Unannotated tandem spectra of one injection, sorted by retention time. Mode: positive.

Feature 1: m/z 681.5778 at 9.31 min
337.104 43
338.106 20
339.116 5
365.136 100
366.138 33
367.140 5
670.517 5
677.465 3
677.952 7
678.457 7
678.523 43
679.025 37
679.525 18
680.030 10

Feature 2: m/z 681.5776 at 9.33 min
117.093 4
173.154 5
255.232 5
337.103 41
338.107 11
365.134 100
366.139 28
367.142 4
677.950 5
678.452 12
678.524 23
679.029 23
679.526 15
680.026 7

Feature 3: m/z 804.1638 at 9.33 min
115.111 23
117.091 69
173.153 100
174.153 13
175.132 17
231.195 44
233.173 34
289.236 21
328.261 16
347.272 16
801.094 88
801.601 89
802.102 54
802.602 24

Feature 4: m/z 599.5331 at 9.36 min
117.071 8
135.116 9
167.104 10
195.102 13
261.112 8
295.194 19
296.196 11
317.170 9
365.136 16
411.363 100
412.366 58
413.372 9
582.538 8
594.776 8

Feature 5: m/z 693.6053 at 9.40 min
115.111 43
117.090 48
173.152 100
257.248 34
269.717 34
356.779 43
365.132 41
371.239 46
498.436 33
656.000 51
656.506 35
685.029 56
685.523 46
691.536 48

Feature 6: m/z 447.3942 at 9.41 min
115.070 5
121.022 5
141.163 11
142.168 8
149.024 100
150.030 5
167.033 16
249.168 5
309.200 5
319.190 6
365.140 18
376.888 5
381.118 5
434.219 6

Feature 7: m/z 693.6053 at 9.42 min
115.113 38
116.110 47
117.090 99
173.153 100
233.170 42
255.229 45
337.105 38
371.237 37
381.104 64
485.359 47
685.524 70
687.502 51
691.456 42
691.516 71

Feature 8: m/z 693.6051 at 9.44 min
115.111 72
117.091 41
118.096 22
173.154 100
231.198 27
233.177 57
255.226 22
298.733 25
381.114 25
685.018 69
685.521 37
686.011 26
687.496 26
690.472 23

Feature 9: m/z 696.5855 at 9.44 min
115.112 8
117.091 9
173.154 9
175.130 7
233.177 6
381.114 7
685.016 6
685.530 10
686.022 7
687.494 6
693.532 100
694.033 82
694.535 48
695.036 30

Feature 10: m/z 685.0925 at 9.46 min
115.111 85
117.093 70
173.152 78
231.196 100
269.724 91
289.238 63
298.734 77
299.239 44
357.289 48
365.138 46
544.257 43
682.857 53
683.159 79
683.496 46

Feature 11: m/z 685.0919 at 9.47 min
115.112 100
117.090 24
173.152 59
174.156 30
231.197 46
233.175 36
298.739 33
299.249 26
327.761 34
328.756 36
356.772 28
367.142 39
414.819 34
682.840 29

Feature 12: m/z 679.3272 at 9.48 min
117.092 5
173.151 4
175.135 6
337.104 49
338.111 11
365.136 100
366.139 25
367.142 5
676.467 3

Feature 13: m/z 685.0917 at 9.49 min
115.111 57
117.089 28
173.153 100
231.196 70
233.174 36
269.716 35
272.198 21
289.236 17
298.742 24
301.218 21
356.781 29
366.138 21
386.311 20
683.523 17

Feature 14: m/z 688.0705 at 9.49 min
115.111 20
117.091 20
173.153 70
175.130 13
231.194 30
233.174 16
269.719 29
270.219 13
289.237 19
298.737 13
685.021 100
685.517 71
686.019 52
686.515 18

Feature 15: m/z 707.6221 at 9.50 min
365.136 100
366.139 26
367.144 6
703.997 9
704.493 13
705.000 6
705.490 6

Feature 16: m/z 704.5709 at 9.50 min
173.154 4
365.136 100
366.137 17
702.624 3

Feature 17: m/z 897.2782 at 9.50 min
115.075 45
115.113 55
117.091 50
173.154 100
175.130 49
233.176 76
337.106 45
486.856 34
812.083 51
813.122 40
814.570 80
815.073 69
815.569 82
833.585 39

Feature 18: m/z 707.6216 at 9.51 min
283.263 4
365.135 100
366.139 20
367.141 4
703.996 8
704.498 11
705.003 6

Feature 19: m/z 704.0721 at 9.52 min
115.112 3
117.093 3
173.155 4
283.262 7
309.275 4
337.104 3
365.135 100
366.139 16
699.994 6
700.496 11
700.988 7
701.202 6
702.514 5

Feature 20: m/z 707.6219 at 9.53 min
173.151 4
365.137 100
366.137 22
367.143 4
703.997 10
704.499 17
705.000 10
705.505 9

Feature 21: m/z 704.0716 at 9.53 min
116.114 3
117.089 5
173.153 4
281.247 3
365.137 100
366.137 19
695.487 3
695.987 5
699.483 3
699.994 13
700.493 16
700.985 10
702.184 5

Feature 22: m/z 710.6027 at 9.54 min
117.092 8
173.157 4
283.257 6
365.136 100
366.140 57
367.139 11
685.019 7
706.973 20
707.476 18
707.550 81
707.974 7
708.049 84
708.550 39
709.053 17

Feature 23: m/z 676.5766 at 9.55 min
115.113 6
117.091 4
173.154 13
174.156 5
175.131 6
231.197 5
232.196 4
289.233 4
291.217 4
337.105 56
338.106 8
349.258 4
365.135 100
366.138 19

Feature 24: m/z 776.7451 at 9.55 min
157.126 9
206.145 8
215.168 7
283.263 100
284.267 32
325.221 8
393.348 7
696.004 11
696.514 7
698.483 23
698.988 18
699.484 16
772.593 8
774.587 9

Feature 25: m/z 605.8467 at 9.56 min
233.175 40
337.108 34
365.136 53
445.310 33
598.134 57
599.763 59
600.113 60
600.381 35
600.435 100
600.777 34
601.434 42
601.758 41
603.412 32
604.125 78

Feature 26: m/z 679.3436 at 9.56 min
115.110 4
117.092 5
173.152 9
231.194 5
233.174 5
243.100 3
291.214 3
337.105 52
338.108 7
365.136 100
366.141 20
367.139 5
677.580 4

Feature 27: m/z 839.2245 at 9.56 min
115.111 91
117.091 74
157.119 81
173.157 100
231.195 74
233.176 55
309.281 55
357.309 60
358.754 62
554.452 77
698.993 72
699.981 66
836.568 64
836.727 66

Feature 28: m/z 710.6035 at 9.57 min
115.113 7
175.130 5
365.136 100
366.138 52
367.139 10
685.001 5
706.974 17
707.474 19
707.545 72
707.979 9
708.047 80
708.472 12
708.548 51
709.053 18

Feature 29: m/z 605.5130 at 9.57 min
115.112 39
117.089 43
231.197 43
261.112 39
365.136 90
598.120 100
598.456 83
598.794 86
599.766 71
600.116 86
600.444 43
600.777 57
602.481 45
603.794 47

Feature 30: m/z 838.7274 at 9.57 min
115.110 55
117.092 37
165.988 40
173.152 100
174.150 55
231.199 52
233.174 63
308.253 39
309.278 74
698.479 55
699.484 60
700.011 39
830.624 65
836.602 50

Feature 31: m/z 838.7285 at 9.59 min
115.110 67
116.111 49
117.090 77
173.152 100
175.132 43
227.203 40
231.196 38
233.172 63
269.254 39
310.284 47
487.318 36
698.485 53
699.478 56
835.710 61

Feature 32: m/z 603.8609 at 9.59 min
115.111 53
117.089 64
173.153 79
231.194 43
261.108 55
327.762 42
359.258 45
365.134 94
366.140 60
598.119 45
598.451 42
599.780 100
600.108 82
600.442 44

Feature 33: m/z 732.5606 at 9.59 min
117.092 16
173.150 14
309.277 15
337.094 14
698.486 100
698.990 67
699.489 16
699.999 37
700.488 13
728.989 13
730.502 14
730.536 42
730.577 17
732.570 15

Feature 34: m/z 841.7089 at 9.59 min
115.111 12
173.154 32
174.158 10
227.203 12
231.196 18
233.179 11
337.097 12
698.462 10
830.618 9
838.635 100
839.133 75
839.258 13
839.635 66
840.140 36

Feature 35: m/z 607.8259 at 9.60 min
117.091 21
214.158 13
262.249 12
330.239 12
359.261 14
598.450 13
599.772 33
600.105 14
600.441 23
601.438 20
602.429 17
605.449 50
605.782 100
606.112 45

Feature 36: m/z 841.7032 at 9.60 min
115.112 14
117.093 8
173.149 14
175.133 7
231.195 11
233.171 10
289.241 7
699.000 8
832.637 8
838.634 100
839.136 87
839.288 8
839.638 59
840.139 41

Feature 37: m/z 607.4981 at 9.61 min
117.091 18
173.155 35
262.248 25
298.744 18
590.550 18
598.460 19
598.775 17
599.776 32
600.109 30
600.440 25
604.804 21
605.448 100
605.784 69
607.491 17

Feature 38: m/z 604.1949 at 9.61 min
117.091 59
173.155 62
233.171 33
261.111 36
289.236 40
356.781 38
365.135 99
388.282 32
485.331 33
598.456 100
599.777 91
600.108 85
600.444 46
601.756 33

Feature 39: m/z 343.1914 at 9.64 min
105.033 42
106.044 5
107.966 12
111.114 4
113.057 4
129.984 4
135.041 4
141.113 5
163.075 100
164.078 17
261.109 4
275.198 4
293.167 4
309.203 6

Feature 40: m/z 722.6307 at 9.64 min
117.091 100
159.135 47
173.150 63
231.197 49
283.270 48
311.216 47
381.117 48
382.123 47
714.034 49
714.540 42
715.031 41
716.537 64
719.877 63
720.543 72

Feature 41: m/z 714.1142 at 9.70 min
115.111 36
117.091 100
173.153 50
174.156 36
231.196 92
233.174 47
281.255 35
289.241 42
298.744 44
307.265 35
327.757 50
407.294 37
710.542 39
712.013 55

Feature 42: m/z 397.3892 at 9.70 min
116.083 76
163.111 88
169.099 76
177.095 76
195.122 76
203.031 84
212.151 84
251.190 76
258.279 76
275.168 84
283.163 76
299.161 80
377.343 88
379.241 100

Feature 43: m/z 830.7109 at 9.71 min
115.087 58
117.092 77
173.152 94
231.194 85
232.198 67
233.172 90
269.727 58
289.230 100
307.262 62
309.277 98
327.757 60
417.296 54
728.000 54
828.137 88

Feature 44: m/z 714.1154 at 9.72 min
115.111 68
117.091 51
173.153 100
175.134 34
231.195 81
269.719 41
289.237 28
291.224 33
298.741 54
299.246 29
310.228 23
327.765 32
356.785 27
386.305 25

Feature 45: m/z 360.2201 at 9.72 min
105.033 29
106.037 4
163.076 100
164.079 13

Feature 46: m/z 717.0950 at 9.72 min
115.111 23
117.089 15
173.152 69
177.093 12
231.194 25
233.176 13
243.176 23
289.237 18
291.217 16
299.242 12
714.037 100
714.541 67
715.041 24
715.538 30

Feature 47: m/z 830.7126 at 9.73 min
115.113 35
173.153 100
231.199 50
233.176 53
289.239 31
309.279 34
327.754 31
356.778 21
371.238 32
413.278 22
611.473 25
828.129 27
828.650 41
829.119 25

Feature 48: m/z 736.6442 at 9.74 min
115.111 16
117.089 10
173.152 12
175.134 13
233.172 10
281.240 12
445.303 10
724.491 9
733.019 53
733.522 100
734.021 53
734.518 34
734.872 12
735.022 11

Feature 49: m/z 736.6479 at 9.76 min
99.077 16
115.108 29
168.100 14
173.152 31
174.156 14
177.135 15
233.180 19
505.349 14
733.017 93
733.518 73
733.629 22
734.014 100
734.519 56
735.009 22

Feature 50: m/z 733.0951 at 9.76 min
115.110 20
116.113 13
159.141 13
173.154 19
269.247 13
309.294 13
479.414 14
642.950 13
729.009 79
729.508 100
730.021 20
730.528 24
731.339 18
731.534 25

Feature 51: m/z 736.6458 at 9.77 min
115.109 24
117.092 17
173.154 32
231.195 11
233.173 12
289.234 13
714.037 13
733.016 87
733.519 100
733.870 11
734.015 96
734.206 12
734.522 29
735.013 17

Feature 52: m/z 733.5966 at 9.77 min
115.110 45
173.155 100
231.199 52
233.174 60
297.275 52
365.127 43
497.362 44
698.990 55
728.038 59
729.509 72
730.012 71
730.517 43
730.880 47
731.008 44

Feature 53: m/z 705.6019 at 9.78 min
115.106 3
173.154 11
175.133 6
227.200 6
365.135 100
366.138 40
407.298 5
703.541 3
703.615 3
705.597 4

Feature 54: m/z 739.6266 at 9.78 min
115.111 13
117.089 17
173.152 12
175.134 11
233.174 7
269.251 7
735.486 17
736.002 28
736.491 23
736.567 100
737.065 78
737.568 61
737.992 12
738.065 21

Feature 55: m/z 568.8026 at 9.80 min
117.088 35
214.154 24
231.193 33
270.221 26
272.196 29
330.240 26
429.274 21
560.418 22
561.413 76
561.746 27
563.400 27
565.779 21
566.754 32
567.089 100

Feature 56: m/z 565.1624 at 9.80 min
175.134 30
241.205 30
269.715 29
272.200 33
289.235 29
298.745 34
310.319 26
559.424 33
559.760 37
560.081 27
561.076 66
561.413 100
561.747 75
562.726 70

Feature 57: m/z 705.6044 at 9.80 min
115.110 6
173.154 6
174.157 4
226.949 4
227.199 5
231.186 4
309.274 4
365.135 100
366.139 24
407.295 3
465.330 4
658.485 3
703.545 3

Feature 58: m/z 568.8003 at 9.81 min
115.112 19
173.153 29
214.155 28
233.171 25
243.175 22
269.720 19
301.222 18
559.763 23
561.077 44
561.411 59
561.743 38
563.065 18
566.753 100
567.087 86

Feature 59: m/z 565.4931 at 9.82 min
115.114 40
173.152 63
214.154 32
233.172 60
243.176 40
272.196 36
559.423 60
559.765 69
560.095 45
561.074 84
561.410 100
561.750 79
562.733 52
563.064 34

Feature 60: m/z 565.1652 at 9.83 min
173.153 44
214.154 29
231.194 22
233.174 31
269.718 26
327.758 23
328.255 22
337.107 24
559.761 24
560.091 31
561.079 24
561.413 100
561.750 39
562.732 23

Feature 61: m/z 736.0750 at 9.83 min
115.111 11
117.092 12
173.156 20
226.960 13
231.188 11
269.242 9
289.231 8
365.132 8
725.991 8
733.017 82
733.516 100
733.619 12
734.016 56
734.519 28

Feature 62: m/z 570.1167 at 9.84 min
214.154 19
243.175 16
330.242 14
437.876 13
446.317 14
561.076 18
561.408 51
561.738 24
563.061 19
566.747 23
567.086 66
567.418 62
567.757 24
568.407 100

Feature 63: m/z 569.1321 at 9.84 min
214.156 23
226.953 20
233.177 22
243.179 24
272.200 25
330.241 22
380.943 19
561.072 57
561.412 44
562.728 37
563.392 27
566.752 82
567.083 100
567.423 35

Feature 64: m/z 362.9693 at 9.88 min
105.034 32
106.849 8
117.066 8
135.048 8
158.960 15
163.075 100
164.077 28
198.123 9
226.950 7
227.950 9
228.209 8
243.097 19
292.224 8

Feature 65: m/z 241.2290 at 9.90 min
123.113 73
127.132 83
185.116 87
189.021 73
192.969 77
197.922 100
205.125 80
216.952 90
219.981 80
223.129 80
224.971 77
225.124 97
228.014 97
239.138 77

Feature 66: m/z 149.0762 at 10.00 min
102.953 23
105.033 100
106.039 18
114.969 22
121.031 22
121.969 20
128.023 20
129.038 20
130.004 24
130.962 34
131.931 19
131.970 18
132.006 46
136.000 22

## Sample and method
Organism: Homo sapiens
Instrument: maXis
Preparation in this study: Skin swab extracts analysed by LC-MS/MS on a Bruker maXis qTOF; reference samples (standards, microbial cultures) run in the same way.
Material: skin swab
Project: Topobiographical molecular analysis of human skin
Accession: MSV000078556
